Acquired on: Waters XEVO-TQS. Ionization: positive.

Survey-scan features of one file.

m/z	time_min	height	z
684.066	9.36	1.8e7	-
683.810	9.36	1.8e7	-
683.938	9.36	1.7e7	-
684.195	9.36	1.6e7	-
683.746	9.36	1.6e7	-
683.618	9.36	1.5e7	-
685.027	9.36	1.4e7	-
684.706	9.36	1.4e7	-
684.899	9.36	1.3e7	-
684.835	9.36	1.2e7	-
684.387	9.36	1.2e7	-
684.963	9.36	1.2e7	-
684.771	9.36	1.2e7	-
684.643	9.36	1.1e7	-
684.514	9.36	1.1e7	-
683.490	9.36	1.1e7	-
685.859	9.36	1.0e7	-
685.283	9.36	1.0e7	-
685.731	9.36	1.0e7	-
685.219	9.36	1.0e7	-
685.539	9.36	1.0e7	-
685.987	9.36	1.0e7	-
685.923	9.36	9.0e6	-
686.051	9.36	9.0e6	-
487.877	9.36	8.5e6	-
757.867	9.41	2.0e7	-
757.995	9.41	1.7e7	-
759.083	9.41	1.6e7	-
759.275	9.41	1.2e7	-
757.931	9.46	2.4e7	-
757.739	9.46	2.1e7	-
757.803	9.46	2.1e7	-
758.187	9.46	2.0e7	-
758.827	9.46	1.9e7	-
757.675	9.46	1.9e7	-
758.059	9.46	1.8e7	-
758.891	9.46	1.7e7	-
758.763	9.46	1.7e7	-
758.123	9.46	1.7e7	-
757.611	9.46	1.7e7	-
758.699	9.46	1.6e7	-
759.915	9.46	1.5e7	-
759.147	9.46	1.5e7	-
758.251	9.46	1.5e7	-
759.531	9.46	1.5e7	-
758.635	9.46	1.5e7	-
758.315	9.46	1.5e7	-
758.443	9.46	1.5e7	-
759.723	9.46	1.5e7	-
758.379	9.46	1.5e7	-
758.571	9.46	1.5e7	-
759.211	9.46	1.5e7	-
759.787	9.46	1.5e7	-
759.979	9.46	1.4e7	-
757.547	9.46	1.4e7	-
759.595	9.46	1.4e7	-
758.507	9.46	1.4e7	-
757.483	9.46	1.4e7	-
758.955	9.46	1.4e7	-
759.019	9.46	1.4e7	-
760.107	9.46	1.4e7	-
759.403	9.46	1.4e7	-
759.851	9.46	1.3e7	-
760.043	9.46	1.3e7	-
759.659	9.46	1.3e7	-
759.467	9.46	1.3e7	-
759.339	9.46	1.1e7	-
760.235	9.46	1.1e7	-
760.171	9.46	1.1e7	-
757.419	9.46	1.0e7	-
516.746	9.46	8.8e6	-
798.703	9.46	7.9e6	-
513.737	9.51	1.1e7	-
750.378	9.51	9.6e6	-
798.639	9.57	8.8e6	-
570.451	9.72	1.6e7	-
570.323	9.72	1.5e7	-
570.579	9.72	1.5e7	-
570.515	9.72	1.4e7	-
570.259	9.72	1.4e7	-
570.195	9.72	1.3e7	-
570.643	9.72	1.3e7	-
570.707	9.72	1.2e7	-
570.835	9.72	8.0e6	-
570.387	9.78	1.5e7	-
570.131	9.78	1.3e7	-
570.067	9.78	1.1e7	-
570.771	9.78	1.0e7	-
496.454	9.78	1.0e7	-
752.362	9.78	9.9e6	-
569.939	9.78	8.9e6	-
752.426	9.83	8.1e6	-
798.511	9.94	9.3e6	-
609.625	9.94	8.8e6	-
622.746	10.04	8.5e6	-
562.642	10.04	8.2e6	-
487.941	10.04	8.0e6	-
496.134	10.09	9.8e6	-
609.753	10.09	9.4e6	-
610.009	10.15	1.1e7	-
753.770	10.20	9.2e6	-
606.104	10.20	8.1e6	-
666.720	10.30	8.6e6	-
628.315	10.30	8.4e6	-
496.070	10.30	8.2e6	-
496.390	10.36	1.0e7	-
628.379	10.36	8.5e6	-
561.937	10.41	1.1e7	-
711.206	10.41	1.1e7	-
610.073	10.41	1.0e7	-
334.756	10.41	9.4e6	-
445.757	10.46	1.1e7	-
474.114	10.46	1.1e7	-
518.218	10.46	1.0e7	-
540.046	10.46	1.0e7	-
496.518	10.46	8.9e6	-
754.538	10.52	1.1e7	-
666.656	10.52	1.1e7	-
609.945	10.52	1.0e7	-
610.137	10.52	9.6e6	-
797.807	10.52	9.0e6	-
430.457	10.52	8.6e6	-
518.602	10.52	7.9e6	-
621.658	10.57	9.2e6	-
798.575	10.57	9.1e6	-
460.608	10.57	8.7e6	-
326.626	10.57	8.4e6	-
430.329	10.57	8.2e6	-
798.063	10.62	1.0e7	-
610.201	10.62	9.5e6	-
609.689	10.62	9.2e6	-
754.602	10.62	8.8e6	-
402.611	10.62	8.6e6	-
584.725	10.67	1.1e7	-
797.871	10.67	9.5e6	-
518.090	10.67	9.4e6	-
609.817	10.67	9.3e6	-
240.586	10.67	9.1e6	-
325.921	10.67	8.2e6	-
305.692	10.67	7.8e6	-
578.708	10.73	1.1e7	-
474.562	10.73	9.7e6	-
584.853	10.73	9.2e6	-
628.571	10.73	8.4e6	-
362.730	10.73	8.0e6	-
518.154	10.78	1.0e7	-
666.720	10.78	9.2e6	-
628.187	10.78	9.2e6	-
539.918	10.78	8.5e6	-
606.424	10.83	1.2e7	-
609.881	10.83	9.7e6	-
606.552	10.83	9.3e6	-
388.528	10.88	9.7e6	-
798.447	10.94	1.1e7	-
797.999	10.94	1.0e7	-
711.270	10.94	9.8e6	-
516.682	10.94	9.3e6	-
402.611	10.94	8.9e6	-
528.588	10.94	8.2e6	-
753.706	10.94	8.0e6	-
496.262	10.99	1.1e7	-
430.201	10.99	8.9e6	-
540.686	10.99	8.0e6	-
496.582	11.04	8.4e6	-
387.888	11.04	8.0e6	-
518.538	11.15	1.1e7	-
628.251	11.15	9.4e6	-
539.854	11.15	8.9e6	-
621.658	11.20	8.7e6	-
606.104	11.20	8.5e6	-
584.021	11.25	1.0e7	-
584.789	11.25	9.7e6	-
561.873	11.25	8.6e6	-
610.009	11.25	8.6e6	-
540.814	11.25	8.1e6	-
518.474	11.31	1.2e7	-
562.578	11.31	9.9e6	-
517.962	11.36	8.8e6	-
528.140	11.41	1.0e7	-
473.922	11.41	8.8e6	-
540.878	11.52	9.3e6	-
570.643	11.52	7.9e6	-
387.888	11.57	9.0e6	-
606.616	11.57	8.7e6	-
628.379	11.62	1.1e7	-
711.334	11.62	8.4e6	-
487.941	11.62	8.2e6	-
584.661	11.68	1.2e7	-
628.187	11.68	8.6e6	-
518.026	11.68	7.9e6	-
570.387	11.78	1.1e7	-
628.315	11.78	9.3e6	-
362.730	11.83	9.8e6	-
474.498	11.89	1.0e7	-
240.586	11.99	8.2e6	-
496.518	12.04	9.3e6	-
534.669	12.04	8.1e6	-
528.076	12.04	7.8e6	-
516.682	12.10	9.3e6	-
584.853	12.10	9.2e6	-
606.616	12.10	7.8e6	-
584.917	12.20	9.7e6	-
496.134	12.20	8.4e6	-
473.986	12.20	8.3e6	-
561.873	12.20	8.0e6	-
570.579	12.20	7.9e6	-
540.750	12.26	8.9e6	-
687.011	12.31	8.9e6	-
628.699	12.31	8.1e6	-
555.088	12.36	8.4e6	-
528.652	12.36	8.0e6	-
430.393	12.41	8.8e6	-
539.854	12.41	8.0e6	-
562.001	12.47	1.0e7	-
561.937	12.47	9.7e6	-
606.168	12.52	1.0e7	-
181.175	12.57	1.0e7	-
181.239	12.57	9.4e6	-
754.538	12.57	8.8e6	-
489.669	12.57	7.8e6	-
518.538	12.62	1.0e7	-
687.075	12.68	7.8e6	-
140.329	12.73	9.4e6	-
628.187	12.73	9.4e6	-
570.387	12.78	9.7e6	-
606.488	12.78	9.7e6	-
181.111	12.78	9.2e6	-
599.063	12.78	7.9e6	-
562.578	12.84	1.2e7	-
181.047	12.84	1.1e7	-
487.941	12.84	8.6e6	-
570.323	12.84	8.3e6	-
180.791	12.84	8.0e6	-
140.265	12.89	1.4e7	-
180.727	12.89	9.8e6	-
325.921	12.89	9.1e6	-
606.104	12.89	8.8e6	-
540.814	12.89	8.3e6	-
555.088	12.89	8.1e6	-
628.443	12.94	9.9e6	-
578.708	12.94	9.1e6	-
584.917	12.99	9.8e6	-
583.893	12.99	8.3e6	-
517.962	12.99	8.2e6	-
139.561	13.05	1.2e7	-
180.983	13.05	1.0e7	-
180.663	13.05	8.0e6	-
711.334	13.10	8.5e6	-
239.754	13.10	7.9e6	-
628.379	13.15	9.7e6	-
798.063	13.15	9.4e6	-
570.643	13.15	8.5e6	-
496.518	13.15	8.2e6	-
628.571	13.20	9.1e6	-
180.919	13.20	8.9e6	-
473.922	13.20	8.8e6	-
180.791	13.20	7.9e6	-
570.259	13.26	8.2e6	-
750.378	13.31	9.4e6	-
628.699	13.31	9.0e6	-
628.187	13.31	8.3e6	-
622.682	13.31	8.2e6	-
798.575	13.36	7.8e6	-
496.454	13.42	1.0e7	-
489.669	13.42	9.8e6	-
495.942	13.42	8.9e6	-
445.757	13.42	8.8e6	-
240.586	13.47	7.9e6	-
562.065	13.52	9.8e6	-
583.957	13.52	9.4e6	-
666.656	13.52	8.7e6	-
488.325	13.52	8.4e6	-
473.986	13.57	9.2e6	-
606.552	13.57	8.9e6	-
539.982	13.63	1.0e7	-
798.511	13.68	9.3e6	-
474.562	13.68	7.8e6	-
518.090	13.73	1.0e7	-
599.191	13.73	8.3e6	-
388.592	13.78	9.0e6	-
570.515	13.78	8.5e6	-
606.232	13.84	1.1e7	-
460.543	13.84	8.9e6	-
711.334	13.89	8.1e6	-
528.076	13.94	8.0e6	-
430.329	14.00	8.5e6	-
496.518	14.05	9.1e6	-
665.696	14.10	1.1e7	-
599.127	14.15	8.1e6	-
709.477	14.15	8.1e6	-
562.001	14.26	8.3e6	-
562.578	14.31	8.7e6	-
387.824	14.31	8.6e6	-
540.750	14.31	8.2e6	-
578.708	14.36	1.1e7	-
606.104	14.36	8.1e6	-
578.644	14.42	1.1e7	-
606.168	14.58	8.9e6	-
540.878	14.68	8.2e6	-
